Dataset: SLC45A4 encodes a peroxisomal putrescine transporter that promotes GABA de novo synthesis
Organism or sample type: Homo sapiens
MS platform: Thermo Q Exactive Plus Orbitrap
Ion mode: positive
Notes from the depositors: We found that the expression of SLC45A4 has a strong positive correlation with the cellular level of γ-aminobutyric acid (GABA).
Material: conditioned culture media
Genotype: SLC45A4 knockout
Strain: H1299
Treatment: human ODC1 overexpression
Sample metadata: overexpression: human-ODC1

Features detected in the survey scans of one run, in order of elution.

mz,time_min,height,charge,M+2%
235.118,1.49,5.4e4,-,-
490.286,1.49,5.4e4,-,-
241.061,1.49,5.3e4,-,-
476.307,1.49,1.9e5,-,-
564.360,1.49,1.3e5,-,-
210.019,1.49,1.2e5,-,-
402.234,1.49,1.1e5,-,-
257.179,1.49,6.9e4,-,-
115.062,1.49,5.7e4,-,-
525.307,1.49,5.1e4,-,-
133.983,1.50,1.9e5,-,-
214.998,1.50,5.5e4,-,-
107.071,1.50,4.7e4,-,-
308.910,1.50,4.4e4,-,-
109.076,1.50,4.2e4,-,-
253.128,1.51,6.9e4,-,-
309.218,1.51,5.8e4,-,-
96.056,1.51,4.8e4,-,-
102.055,1.51,1.8e5,-,-
113.071,1.52,6.8e4,-,-
112.112,1.52,5.3e4,-,-
226.144,1.53,5.4e4,-,-
126.066,1.53,4.7e4,-,-
162.907,1.54,1.7e5,-,-
152.071,1.55,5.4e4,-,-
177.038,1.55,5.3e4,-,-
472.276,1.56,5.4e4,-,-
591.347,1.56,5.1e4,-,-
75.045,1.56,9.7e4,-,-
253.045,1.59,4.5e4,-,-
131.086,1.63,6.2e4,-,-
205.144,1.63,4.7e4,-,-
593.906,1.63,4.7e4,-,-
611.935,1.63,4.6e4,-,-
74.061,1.63,7.5e4,-,-
254.124,1.64,4.9e4,-,-
203.934,1.65,6.7e4,-,-
312.166,1.65,5.3e4,-,-
72.082,1.66,7.5e4,-,-
183.149,1.66,5.7e4,-,-
129.139,1.67,6.5e4,-,-
131.071,1.67,5.9e4,-,-
256.014,1.69,1.2e5,-,-
163.112,1.69,6.1e4,-,-
668.822,1.69,8.4e4,-,-
685.849,1.69,6.1e4,-,-
229.049,1.70,4.7e4,-,-
202.144,1.70,4.3e4,-,-
586.964,1.71,2.0e5,-,-
591.938,1.71,1.8e5,-,-
612.960,1.71,6.5e4,-,-
587.928,1.71,6.3e4,-,-
116.046,1.71,5.1e4,-,-
590.963,1.71,4.8e4,-,-
526.911,1.71,4.7e4,-,-
564.890,1.71,4.3e4,-,-
401.207,1.72,1.6e5,-,-
247.885,1.72,4.8e4,-,-
241.148,1.72,4.3e4,-,-
540.890,1.75,2.5e5,-,-
478.861,1.75,2.3e5,-,-
573.912,1.75,2.2e5,-,-
574.912,1.75,2.0e5,1,-
610.932,1.75,1.9e5,1,-
512.896,1.75,1.7e5,-,-
591.888,1.75,1.5e5,-,-
617.887,1.75,1.4e5,-,-
509.885,1.75,1.4e5,-,-
495.869,1.75,1.2e5,-,-
556.886,1.75,1.2e5,-,-
577.872,1.75,1.2e5,-,-
657.944,1.75,1.2e5,-,-
600.923,1.75,1.0e5,-,-
533.887,1.75,9.8e4,-,-
586.932,1.75,8.8e4,-,-
583.896,1.75,8.0e4,-,-
476.865,1.75,7.1e4,-,-
596.916,1.75,7.0e4,-,-
592.940,1.75,6.3e4,-,-
564.891,1.75,6.2e4,-,-
616.917,1.75,6.2e4,-,-
402.212,1.75,4.6e4,-,-
195.161,1.75,4.2e4,-,-
335.182,1.75,8.0e4,-,-
583.932,1.75,5.5e4,-,-
342.239,1.77,5.3e4,-,-
610.932,1.81,1.2e5,-,-
595.914,1.81,1.2e5,-,-
593.905,1.81,6.9e4,-,-
368.265,1.81,5.3e4,-,-
526.432,1.81,5.0e4,-,-
616.917,1.81,4.5e4,-,-
158.097,1.81,4.3e4,-,-
365.136,1.84,1.8e5,-,-
239.089,1.84,6.5e4,-,-
424.363,1.84,4.8e4,-,-
261.110,1.85,1.7e5,-,-
308.280,1.85,1.4e5,-,-
249.050,1.86,2.2e5,-,-
292.056,1.86,4.7e4,-,-
